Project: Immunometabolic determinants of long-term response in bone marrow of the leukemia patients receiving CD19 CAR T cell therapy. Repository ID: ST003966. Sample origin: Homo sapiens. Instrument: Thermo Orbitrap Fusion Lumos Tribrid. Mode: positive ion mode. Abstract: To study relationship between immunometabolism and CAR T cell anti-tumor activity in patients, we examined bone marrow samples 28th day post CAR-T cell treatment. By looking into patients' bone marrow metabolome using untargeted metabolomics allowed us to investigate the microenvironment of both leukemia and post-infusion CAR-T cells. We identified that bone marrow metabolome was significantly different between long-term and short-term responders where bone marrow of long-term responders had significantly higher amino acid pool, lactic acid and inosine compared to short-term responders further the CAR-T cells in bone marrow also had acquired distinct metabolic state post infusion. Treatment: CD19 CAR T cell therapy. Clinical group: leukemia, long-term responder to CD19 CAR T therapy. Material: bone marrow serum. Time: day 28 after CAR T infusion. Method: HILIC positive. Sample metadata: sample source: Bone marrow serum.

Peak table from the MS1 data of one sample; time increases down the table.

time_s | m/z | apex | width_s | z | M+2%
81 | 133.1012 | 6.7e5 | 7 | - | -
81 | 147.1169 | 6.5e5 | 6 | - | -
81 | 419.3520 | 6.3e5 | 5 | - | -
81 | 536.4304 | 5.7e5 | 4 | - | -
81 | 395.9951 | 5.4e5 | 3 | - | -
81 | 291.2321 | 5.1e5 | 4 | - | -
81 | 253.2165 | 4.7e5 | 3 | - | -
81 | 529.4254 | 4.7e5 | 3 | - | -
81 | 502.3968 | 4.7e5 | 4 | - | -
81 | 432.3549 | 4.5e5 | 3 | - | -
81 | 538.4469 | 4.4e5 | 3 | - | -
81 | 465.0289 | 4.0e5 | 8 | - | -
81 | 264.1760 | 3.9e5 | 6 | - | -
81 | 106.0651 | 3.8e5 | 10 | - | -
81 | 463.3781 | 3.8e5 | 4 | - | -
81 | 265.2164 | 3.7e5 | 4 | - | -
81 | 193.1588 | 3.5e5 | 8 | - | -
81 | 243.2108 | 3.2e5 | 3 | - | -
81 | 165.1274 | 3.1e5 | 7 | - | -
81 | 167.1067 | 3.0e5 | 7 | - | -
81 | 349.3458 | 2.9e5 | 3 | - | -
81 | 175.1482 | 2.8e5 | 11 | - | -
81 | 135.0806 | 2.6e5 | 3 | - | -
82 | 95.0855 | 1.6e6 | 8 | 1 | -
82 | 207.1744 | 1.3e6 | 5 | - | -
82 | 295.2269 | 1.3e6 | 6 | 1 | -
82 | 421.3314 | 1.2e6 | 4 | - | -
82 | 439.3418 | 1.1e6 | 3 | - | -
82 | 505.4249 | 9.5e5 | 8 | 1 | -
82 | 431.3518 | 9.0e5 | 5 | - | -
82 | 475.3780 | 8.9e5 | 7 | 1 | -
82 | 81.0698 | 8.8e5 | 7 | - | -
82 | 315.2530 | 8.7e5 | 4 | - | -
82 | 477.3937 | 7.9e5 | 7 | 1 | -
82 | 567.4616 | 7.9e5 | 4 | 1 | -
82 | 610.5036 | 7.7e5 | 7 | - | -
82 | 261.2213 | 7.5e5 | 5 | - | -
82 | 178.2904 | 7.3e5 | 15 | - | -
82 | 484.3997 | 7.3e5 | 3 | - | -
82 | 197.1900 | 7.1e5 | 3 | - | -
82 | 445.3311 | 7.1e5 | 6 | - | -
82 | 123.0998 | 6.7e5 | 21 | - | -
82 | 377.3413 | 6.6e5 | 5 | - | -
82 | 455.3732 | 6.6e5 | 2 | - | -
82 | 431.3160 | 5.3e5 | 4 | - | -
82 | 508.3994 | 5.1e5 | 3 | - | -
82 | 403.3207 | 4.9e5 | 6 | - | -
82 | 123.1168 | 4.3e5 | 6 | - | -
82 | 554.4411 | 4.2e5 | 5 | - | -
82 | 93.0699 | 3.8e5 | 6 | - | -
82 | 417.3367 | 3.5e5 | 5 | - | -
82 | 411.3261 | 3.2e5 | 3 | - | -
82 | 550.4543 | 3.1e5 | 5 | - | -
82 | 307.2632 | 3.1e5 | 5 | - | -
82 | 584.4885 | 3.0e5 | 3 | - | -
82 | 331.2633 | 3.0e5 | 3 | - | -
82 | 358.2436 | 3.0e5 | 6 | - | -
82 | 191.1431 | 2.2e5 | 21 | - | -
82 | 463.3419 | 1.8e6 | 3 | 1 | -
82 | 593.4773 | 1.7e6 | 4 | 1 | -
82 | 517.3884 | 1.7e6 | 4 | 1 | -
82 | 491.3726 | 1.5e6 | 4 | 1 | -
82 | 223.1694 | 1.4e6 | 10 | - | -
82 | 225.1851 | 1.2e6 | 4 | - | -
82 | 386.2749 | 1.1e6 | 4 | - | -
82 | 429.3364 | 8.2e5 | 6 | - | -
82 | 591.4615 | 8.0e5 | 4 | 1 | -
82 | 482.3840 | 8.0e5 | 4 | 1 | -
82 | 551.4665 | 7.9e5 | 3 | - | -
82 | 473.3626 | 7.9e5 | 7 | - | -
82 | 499.3786 | 6.4e5 | 4 | - | -
82 | 401.3417 | 6.2e5 | 6 | - | -
82 | 179.1431 | 5.6e5 | 10 | - | -
82 | 531.4406 | 5.5e5 | 5 | - | -
82 | 437.3262 | 5.3e5 | 7 | - | -
82 | 119.0855 | 4.9e5 | 8 | - | -
82 | 479.3370 | 4.8e5 | 3 | - | -
82 | 480.3684 | 4.8e5 | 3 | - | -
82 | 391.2843 | 4.6e5 | 7 | - | -
82 | 135.1168 | 4.4e5 | 8 | - | -
82 | 375.3255 | 4.4e5 | 3 | - | -
82 | 205.1587 | 4.2e5 | 8 | - | -
82 | 387.3257 | 4.1e5 | 6 | - | -
82 | 433.3312 | 4.1e5 | 8 | - | -
82 | 569.4775 | 4.1e5 | 2 | - | -
82 | 239.1641 | 4.1e5 | 4 | - | -
82 | 515.3719 | 4.0e5 | 7 | - | -
82 | 453.3575 | 3.9e5 | 5 | - | -
82 | 533.3830 | 3.7e5 | 6 | - | -
82 | 131.0855 | 3.4e5 | 7 | - | -
82 | 291.1951 | 3.3e5 | 3 | - | -
82 | 393.2999 | 3.0e5 | 4 | - | -
82 | 173.1325 | 3.0e5 | 16 | - | -
82 | 104.1070 | 2.8e5 | 19 | - | -
82 | 259.2055 | 2.5e5 | 3 | - | -
82 | 335.2943 | 2.4e5 | 6 | - | -
82 | 455.3537 | 2.3e5 | 4 | - | -
83 | 501.3939 | 1.4e6 | 6 | - | -
83 | 535.3988 | 8.7e5 | 6 | 1 | -
83 | 419.3155 | 6.9e5 | 4 | - | -
